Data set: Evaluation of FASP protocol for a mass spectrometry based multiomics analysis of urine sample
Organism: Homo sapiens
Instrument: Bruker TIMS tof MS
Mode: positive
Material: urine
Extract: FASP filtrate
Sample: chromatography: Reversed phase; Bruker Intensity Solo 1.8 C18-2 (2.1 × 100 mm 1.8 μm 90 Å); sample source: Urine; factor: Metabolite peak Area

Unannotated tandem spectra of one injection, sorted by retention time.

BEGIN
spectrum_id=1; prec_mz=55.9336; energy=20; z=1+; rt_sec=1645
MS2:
'55.935','10000'
'52.927','1731'
'52.281','1731'
'44.293','1731'
END

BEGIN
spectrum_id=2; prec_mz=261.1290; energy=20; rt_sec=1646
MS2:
'181.048','10000'
'164.949','3000'
'151.073','9333'
'100.086','3000'
'50.908','3000'
'47.903','3000'
END

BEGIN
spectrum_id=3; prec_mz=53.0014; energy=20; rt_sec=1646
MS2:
'53.002','10000'
END

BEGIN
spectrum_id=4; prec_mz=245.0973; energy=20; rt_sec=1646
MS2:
'201.302','2368'
'194.532','2368'
'180.907','2368'
'156.228','2368'
'95.904','2368'
'95.228','2368'
'65.929','2368'
'62.521','2368'
'60.586','2368'
'57.067','10000'
END

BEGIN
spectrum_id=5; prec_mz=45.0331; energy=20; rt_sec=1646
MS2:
'43.319','10000'
'41.503','10000'
END

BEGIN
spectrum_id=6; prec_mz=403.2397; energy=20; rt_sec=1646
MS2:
'403.242','10000'
'389.260','1500'
'376.241','1500'
'359.920','5835'
'323.655','1500'
'275.744','1500'
'263.298','1500'
'262.182','1500'
'242.837','5669'
'209.765','1500'
'175.869','1500'
'146.039','1500'
'136.050','1500'
'116.021','1500'
'115.036','8501'
'62.052','1500'
'46.914','1500'
END

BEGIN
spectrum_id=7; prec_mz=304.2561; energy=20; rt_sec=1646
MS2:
'270.860','1085'
'249.920','1085'
'245.978','5542'
'205.167','1085'
'200.099','1085'
'170.922','10000'
'165.165','1085'
'115.931','3613'
'111.940','1085'
'97.012','1085'
END

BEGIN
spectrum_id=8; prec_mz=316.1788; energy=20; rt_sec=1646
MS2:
'273.068','10000'
'253.896','1731'
'251.981','1731'
'227.944','5386'
'218.999','7690'
'214.835','1731'
'212.999','6924'
'194.992','8271'
'194.931','7690'
'175.157','1731'
'136.957','6348'
'136.047','7500'
'73.073','1731'
'56.963','2886'
END

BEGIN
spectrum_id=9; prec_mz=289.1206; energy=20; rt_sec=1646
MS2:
'289.119','9331'
'275.765','2000'
'259.226','2000'
'197.078','9775'
'99.988','10000'
'95.047','8887'
'89.078','8887'
'52.946','2000'
END

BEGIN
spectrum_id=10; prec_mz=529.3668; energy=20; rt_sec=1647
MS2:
'507.531','958'
'486.154','4148'
'471.206','958'
'460.241','958'
'453.314','958'
'439.078','958'
'412.181','958'
'394.206','958'
'325.064','958'
'274.894','958'
'248.892','958'
'45.033','10000'
END

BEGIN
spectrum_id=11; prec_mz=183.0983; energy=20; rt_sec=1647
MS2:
'168.678','10000'
'164.394','10000'
'140.288','10000'
'132.557','10000'
'127.109','10000'
'120.979','10000'
'115.972','10000'
'110.627','10000'
'90.197','10000'
'66.192','10000'
END

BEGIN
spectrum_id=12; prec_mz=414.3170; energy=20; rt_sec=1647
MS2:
'352.914','5635'
'341.661','1637'
'327.130','1637'
'317.761','1637'
'298.120','1637'
'273.931','1637'
'273.764','1637'
'273.161','1637'
'271.150','3455'
'270.198','1637'
'237.941','1637'
'230.977','1637'
'229.088','2727'
'202.012','1637'
'180.941','1637'
'147.082','7998'
'132.959','1637'
'99.082','1637'
'92.972','1637'
'71.090','8911'
'57.068','10000'
END

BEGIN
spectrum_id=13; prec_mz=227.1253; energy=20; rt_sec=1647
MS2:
'218.253','1343'
'212.904','1343'
'137.818','1343'
'59.021','10000'
END

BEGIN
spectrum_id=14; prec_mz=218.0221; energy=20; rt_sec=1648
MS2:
'146.191','1140'
'142.689','1140'
'136.950','2405'
'132.108','1140'
'130.978','5571'
'120.178','1140'
'115.372','1140'
'112.653','1140'
'101.256','1140'
'97.361','1140'
'93.047','1140'
'82.762','1140'
'81.423','1140'
'80.156','1140'
'72.955','1140'
'69.808','1140'
'65.417','1140'
'56.941','5571'
'55.933','7593'
'54.946','10000'
'44.706','1140'
'44.014','7471'
END

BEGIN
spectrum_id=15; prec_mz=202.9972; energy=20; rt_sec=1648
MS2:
'161.975','6362'
'145.015','7578'
'116.973','7578'
'107.946','1364'
'101.019','1364'
'99.032','1364'
'90.944','3789'
'72.936','9243'
'43.018','10000'
END

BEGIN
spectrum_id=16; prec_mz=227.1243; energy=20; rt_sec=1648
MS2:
'176.854','1957'
'133.133','1957'
'57.068','8696'
'56.963','10000'
'52.903','1957'
END

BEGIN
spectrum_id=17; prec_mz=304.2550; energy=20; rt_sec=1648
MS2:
'291.109','1323'
'263.900','6030'
'243.067','10000'
'242.963','5884'
'224.883','1323'
'216.885','1323'
'216.164','1323'
'189.185','1323'
'174.978','4707'
'143.038','5293'
'116.835','1323'
'109.085','1323'
'106.939','4119'
'92.065','1323'
END

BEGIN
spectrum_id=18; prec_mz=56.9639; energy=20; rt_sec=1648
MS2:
'42.072','10000'
END

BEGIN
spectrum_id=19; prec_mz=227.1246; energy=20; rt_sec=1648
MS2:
'215.098','8999'
'196.906','10000'
'106.955','8999'
'81.870','8999'
'60.001','8999'
'52.937','8999'
'50.959','8999'
'45.072','8999'
END

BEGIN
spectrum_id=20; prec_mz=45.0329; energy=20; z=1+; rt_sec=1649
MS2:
'40.524','10000'
END

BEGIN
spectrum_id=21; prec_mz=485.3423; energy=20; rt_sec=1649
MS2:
'471.128','1111'
'466.059','1111'
'463.199','1111'
'461.942','1111'
'447.949','1111'
'443.995','2964'
'412.309','1111'
'365.241','5186'
'359.216','3704'
'346.045','1111'
'338.346','1111'
'309.151','4443'
'306.213','2222'
'169.995','1111'
'165.088','10000'
'133.089','4814'
'127.148','4692'
'121.890','1111'
'81.981','1111'
END

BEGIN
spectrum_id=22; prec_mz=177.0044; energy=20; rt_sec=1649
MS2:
'145.564','3215'
'141.995','3215'
'137.725','3215'
'125.037','3215'
'106.593','3215'
'102.414','3215'
'55.932','10000'
END

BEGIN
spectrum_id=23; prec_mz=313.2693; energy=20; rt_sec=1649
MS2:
'313.267','6743'
'268.053','2094'
'245.098','2094'
'238.995','2094'
'208.951','6514'
'198.976','10000'
'178.194','2094'
'164.846','2094'
'153.844','2094'
'109.852','2094'
'105.039','2094'
'102.138','2094'
END

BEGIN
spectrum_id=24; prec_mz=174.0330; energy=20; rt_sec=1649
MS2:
'148.783','10000'
'141.609','10000'
'137.182','10000'
'122.794','10000'
'104.515','10000'
'96.410','10000'
'92.354','10000'
'87.572','10000'
'83.001','10000'
'49.268','10000'
'47.345','10000'
'45.453','10000'
END

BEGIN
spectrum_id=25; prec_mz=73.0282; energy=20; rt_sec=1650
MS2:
'68.753','2046'
'67.178','2046'
'55.934','6362'
'45.033','10000'
'41.170','2046'
END

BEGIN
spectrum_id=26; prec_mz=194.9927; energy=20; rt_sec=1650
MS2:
'143.859','1384'
'135.042','6309'
'112.917','1384'
'56.964','4922'
'45.032','10000'
END

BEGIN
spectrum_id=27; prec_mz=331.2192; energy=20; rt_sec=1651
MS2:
'331.220','10000'
'312.857','826'
'306.276','826'
'283.157','3027'
'252.985','2661'
'247.070','826'
'239.231','7891'
'210.919','1652'
'209.961','2935'
'207.033','3486'
'175.974','1560'
'165.988','4221'
'150.909','917'
'140.024','826'
'120.955','4404'
'91.948','826'
'72.937','3120'
'62.999','826'
'54.897','826'
'43.055','3210'
END

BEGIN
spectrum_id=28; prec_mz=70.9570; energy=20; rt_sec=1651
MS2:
'60.480','10000'
'43.593','10000'
END

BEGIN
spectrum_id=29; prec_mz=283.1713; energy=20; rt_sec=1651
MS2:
'219.858','1608'
'182.602','1608'
'156.582','1608'
'149.770','1608'
'131.228','1608'
'128.753','1608'
'117.121','1608'
'107.841','1608'
'94.444','1608'
'93.690','1608'
'81.069','7856'
'80.057','5713'
'79.051','1608'
'78.412','1608'
'58.402','1608'
'57.070','9106'
'56.943','9463'
'55.054','10000'
'46.065','10000'
END

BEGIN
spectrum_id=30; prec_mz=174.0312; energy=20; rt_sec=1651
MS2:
'168.804','3601'
'119.034','3601'
'113.918','3601'
'108.982','3601'
'89.894','3601'
'44.990','10000'
'41.033','3601'
END

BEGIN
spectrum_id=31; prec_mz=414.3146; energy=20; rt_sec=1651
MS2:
'276.991','2174'
'249.003','10000'
'239.899','8042'
'204.906','7173'
'165.091','6958'
'124.023','1957'
END

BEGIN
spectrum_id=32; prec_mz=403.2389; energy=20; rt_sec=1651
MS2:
'403.242','9390'
'401.328','1837'
'369.147','1837'
'342.877','1837'
'329.340','1837'
'282.303','1837'
'271.727','1837'
'221.820','1837'
'199.899','1837'
'199.002','10000'
'139.177','1837'
'80.949','6528'
'57.069','8164'
'53.930','1837'
END

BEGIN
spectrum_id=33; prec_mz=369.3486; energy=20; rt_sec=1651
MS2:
'369.352','8228'
'349.356','1451'
'306.669','1451'
'273.910','1451'
'260.241','5645'
'227.152','1451'
'227.122','8550'
'209.851','1451'
'204.879','5322'
'194.882','1451'
'183.099','4678'
'178.060','1451'
'160.116','3708'
'134.892','6450'
'121.100','10000'
'119.844','1451'
'117.066','2903'
'71.085','8066'
END

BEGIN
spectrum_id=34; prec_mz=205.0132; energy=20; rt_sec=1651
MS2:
'198.126','4092'
'186.978','4092'
'165.149','4092'
'141.097','4092'
'95.904','4546'
'56.940','10000'
END

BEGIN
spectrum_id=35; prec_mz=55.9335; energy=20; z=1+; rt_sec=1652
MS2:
'55.931','10000'
END

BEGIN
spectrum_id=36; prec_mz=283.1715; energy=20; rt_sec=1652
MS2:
'221.446','352'
'178.799','352'
'177.114','898'
'137.989','1602'
'93.069','1914'
'89.058','1133'
'89.049','352'
'85.652','352'
'69.069','2188'
'65.875','352'
'64.956','352'
'61.038','1875'
'50.836','352'
'50.059','352'
'45.509','664'
'45.033','10000'
'44.057','2109'
'43.054','2344'
'41.038','2305'
END

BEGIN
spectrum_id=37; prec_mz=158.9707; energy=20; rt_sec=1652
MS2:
'121.849','1343'
'71.930','4478'
'70.957','8359'
'56.942','8062'
'55.944','5674'
'55.935','10000'
'51.930','1343'
END

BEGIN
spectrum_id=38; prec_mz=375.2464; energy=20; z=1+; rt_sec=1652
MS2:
'375.246','10000'
'334.788','303'
'231.187','303'
'143.001','303'
'80.024','303'
'78.950','303'
'71.084','1549'
'66.889','303'
'40.957','303'
END

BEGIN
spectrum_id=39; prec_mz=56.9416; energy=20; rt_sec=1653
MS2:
'49.614','10000'
'48.093','10000'
'43.327','10000'
END

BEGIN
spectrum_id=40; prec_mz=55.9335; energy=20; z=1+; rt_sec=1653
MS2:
'45.430','10000'
END

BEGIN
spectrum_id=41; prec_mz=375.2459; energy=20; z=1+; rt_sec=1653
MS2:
'375.246','10000'
'284.260','1013'
'280.831','1146'
'270.917','771'
'248.900','683'
'229.070','198'
'228.913','198'
'205.214','198'
'204.130','198'
'149.084','198'
'129.887','1278'
'40.960','617'
END

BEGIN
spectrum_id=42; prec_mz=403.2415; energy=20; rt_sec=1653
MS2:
'367.075','9476'
'333.713','2369'
'276.960','7634'
'271.108','2369'
'238.177','2369'
'231.058','2369'
'217.956','10000'
'208.896','2369'
'204.854','2369'
'118.079','2369'
END

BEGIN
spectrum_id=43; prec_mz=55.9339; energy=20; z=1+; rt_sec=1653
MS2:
'55.932','10000'
'49.837','1801'
'47.149','1801'
END

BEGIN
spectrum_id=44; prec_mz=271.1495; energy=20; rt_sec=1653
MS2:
'256.281','1608'
'254.241','4644'
'228.247','1608'
'175.922','5356'
'169.115','1786'
'161.016','7319'
'117.090','5537'
'82.909','1608'
'79.869','1608'
'55.933','8931'
'43.054','10000'
END

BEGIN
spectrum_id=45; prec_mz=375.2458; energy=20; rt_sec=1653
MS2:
'375.247','10000'
'342.242','200'
'336.204','200'
'327.028','200'
'312.301','1355'
'295.720','200'
'284.096','200'
'267.045','200'
'240.943','200'
'237.224','200'
'183.970','645'
'126.066','200'
'92.016','200'
'91.042','200'
'55.055','778'
END

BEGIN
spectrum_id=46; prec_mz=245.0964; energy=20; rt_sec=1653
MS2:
'191.409','978'
'175.110','2500'
'175.072','978'
'154.824','978'
'138.106','978'
'107.199','978'
'104.569','978'
'99.524','978'
'61.661','978'
'61.040','4131'
'57.070','10000'
'52.035','978'
'43.053','3696'
END

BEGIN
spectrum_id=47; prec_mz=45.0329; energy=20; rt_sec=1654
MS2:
'43.428','10000'
'41.453','10000'
END

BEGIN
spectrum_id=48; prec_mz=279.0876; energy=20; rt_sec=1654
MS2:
'255.976','7646'
'238.046','8677'
'232.259','1323'
'199.895','1323'
'185.840','1323'
'178.001','6914'
'175.971','4412'
'164.983','7793'
'162.967','6323'
'160.990','6616'
'158.972','4265'
'142.978','5439'
'125.020','1323'
'122.944','1323'
'117.933','8970'
'107.949','7500'
'56.963','5439'
'56.942','8384'
'55.935','9707'
'44.054','10000'
END

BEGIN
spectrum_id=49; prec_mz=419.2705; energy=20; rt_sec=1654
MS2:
'419.271','10000'
'370.023','500'
'319.916','500'
'303.906','500'
'298.897','1278'
'244.220','500'
'199.948','2222'
'153.844','500'
'99.861','500'
'80.025','500'
'70.102','500'
END

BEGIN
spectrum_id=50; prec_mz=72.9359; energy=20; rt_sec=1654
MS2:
'64.575','2433'
'55.933','10000'
'51.918','2433'
END

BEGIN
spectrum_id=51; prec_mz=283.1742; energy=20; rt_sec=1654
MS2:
'266.254','3845'
'247.592','1493'
'188.615','498'
'160.953','1991'
'155.988','407'
'138.346','407'
'130.498','407'
'115.534','407'
'96.694','407'
'91.826','407'
'90.467','407'
'84.263','407'
'79.953','407'
'75.337','407'
'73.027','1131'
'71.048','1765'
'70.316','407'
'69.069','2217'
'45.033','10000'
'44.013','4343'
'43.052','2172'
'41.038','2081'
END

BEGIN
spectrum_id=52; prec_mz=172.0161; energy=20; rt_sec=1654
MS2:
'168.919','2439'
'163.195','2195'
'153.003','9512'
'72.045','9756'
'63.961','2195'
'55.933','10000'
END

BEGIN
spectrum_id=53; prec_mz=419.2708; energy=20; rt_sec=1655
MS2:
'419.266','10000'
'404.786','2500'
'404.666','2500'
'371.079','2500'
'328.679','2500'
'325.830','8057'
'315.948','2500'
'301.207','4722'
'289.785','7778'
'237.140','2500'
'215.935','8887'
'214.006','2500'
'206.927','2500'
'203.202','2500'
'191.196','2500'
'184.888','2500'
'126.829','2500'
'123.859','2500'
'113.077','2500'
'50.010','2500'
END

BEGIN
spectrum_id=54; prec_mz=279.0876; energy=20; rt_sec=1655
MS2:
'279.090','4482'
'214.909','776'
'204.998','776'
'174.133','3535'
'171.991','3965'
'167.065','776'
'162.964','2932'
'158.972','3103'
'144.955','1810'
'135.945','2069'
'116.970','2759'
'112.065','776'
'109.033','776'
'102.946','2500'
'100.931','2673'
'81.033','3879'
'74.950','4053'
'56.941','10000'
'55.934','3621'
'53.038','3447'
'50.066','776'
'43.054','2413'
END

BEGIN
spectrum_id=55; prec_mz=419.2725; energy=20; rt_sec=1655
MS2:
'419.270','10000'
'381.839','1428'
'359.217','6235'
'345.057','1169'
'303.753','1169'
'268.840','4546'
'266.136','3376'
'258.813','1169'
'239.286','1169'
'230.852','2727'
'152.106','1169'
'118.883','1169'
'74.108','1169'
END

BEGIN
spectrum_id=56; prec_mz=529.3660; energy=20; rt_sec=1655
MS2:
'500.048','1140'
'496.683','1140'
'429.443','1140'
'402.059','1140'
'379.761','1140'
'365.893','1140'
'315.179','3545'
'271.147','4558'
'247.209','4177'
'194.111','1140'
'71.970','1140'
'45.032','10000'
END

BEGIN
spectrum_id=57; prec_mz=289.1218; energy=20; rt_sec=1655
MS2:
'276.748','1637'
'268.882','1637'
'226.995','4546'
'169.027','1637'
'98.987','9639'
'80.948','7456'
'57.069','10000'
'55.934','3635'
END

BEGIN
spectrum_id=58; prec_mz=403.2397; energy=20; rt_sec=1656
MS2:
'333.006','7502'
'316.127','2045'
'277.099','9091'
'261.284','2045'
'184.100','2045'
'163.039','2045'
'157.931','7048'
'129.135','10000'
'127.166','2045'
END

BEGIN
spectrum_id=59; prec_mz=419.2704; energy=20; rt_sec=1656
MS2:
'419.274','5151'
'401.687','1364'
'336.129','1364'
'321.853','10000'
'286.709','1364'
'269.104','1364'
'135.827','1364'
END

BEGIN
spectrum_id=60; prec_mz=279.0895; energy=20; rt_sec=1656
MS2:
'260.079','1250'
'253.255','1250'
'205.931','3057'
'177.991','5137'
'175.986','1250'
'174.033','4307'
'160.988','5835'
'159.973','5835'
'150.977','3611'
'146.014','5835'
'135.948','9165'
'134.952','8887'
'122.112','1250'
'116.973','6250'
'100.967','5000'
'83.078','1250'
'55.934','5415'
'45.033','10000'
'40.962','5000'
END
